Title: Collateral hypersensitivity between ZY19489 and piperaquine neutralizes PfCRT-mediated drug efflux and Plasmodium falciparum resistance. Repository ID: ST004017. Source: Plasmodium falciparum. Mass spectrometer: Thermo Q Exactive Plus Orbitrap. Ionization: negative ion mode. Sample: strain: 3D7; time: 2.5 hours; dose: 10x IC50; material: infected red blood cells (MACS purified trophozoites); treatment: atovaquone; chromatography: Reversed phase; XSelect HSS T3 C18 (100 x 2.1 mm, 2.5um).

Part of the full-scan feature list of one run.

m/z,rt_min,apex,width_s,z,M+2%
383.329,20.36,1.1e5,6,-,-
630.562,20.36,1.0e5,9,-,-
401.267,20.36,9.9e4,7,-,-
410.377,20.36,9.1e4,5,-,-
528.353,20.36,8.2e4,5,-,-
417.254,20.36,6.0e4,5,-,-
417.248,20.36,5.5e4,3,-,-
416.278,20.37,3.0e5,6,-,-
305.177,20.37,2.1e5,5,-,-
485.234,20.37,1.8e5,6,-,-
424.272,20.37,1.4e5,12,-,-
418.244,20.37,1.2e5,6,-,-
624.498,20.37,1.1e5,4,-,-
347.272,20.37,1.1e5,8,-,-
580.435,20.37,1.0e5,9,-,-
277.182,20.37,9.2e4,8,-,-
410.293,20.37,8.6e4,47,-,-
396.325,20.37,7.1e4,6,-,-
510.365,20.37,5.7e4,4,-,-
334.240,20.38,5.0e5,9,1,-
391.275,20.38,3.4e5,11,1,27
377.295,20.38,1.0e5,8,-,-
418.293,20.38,1.0e5,7,-,-
384.233,20.38,7.6e4,5,-,-
442.302,20.38,7.2e4,6,-,-
472.385,20.38,6.0e4,6,-,-
346.225,20.38,5.2e4,3,-,-
424.345,20.39,2.8e5,8,1,-
444.310,20.39,1.3e5,10,-,-
619.438,20.39,1.1e5,3,-,-
394.334,20.39,7.0e4,8,-,-
526.461,20.40,3.4e5,14,1,-
443.387,20.40,2.2e5,12,1,-
389.292,20.40,1.2e5,10,-,-
457.292,20.40,1.0e5,5,-,-
331.240,20.40,6.7e4,18,-,-
394.244,20.40,6.0e4,4,-,-
420.266,20.40,5.8e4,5,-,-
417.291,20.40,5.4e4,7,-,-
267.209,20.41,4.3e5,7,1,-
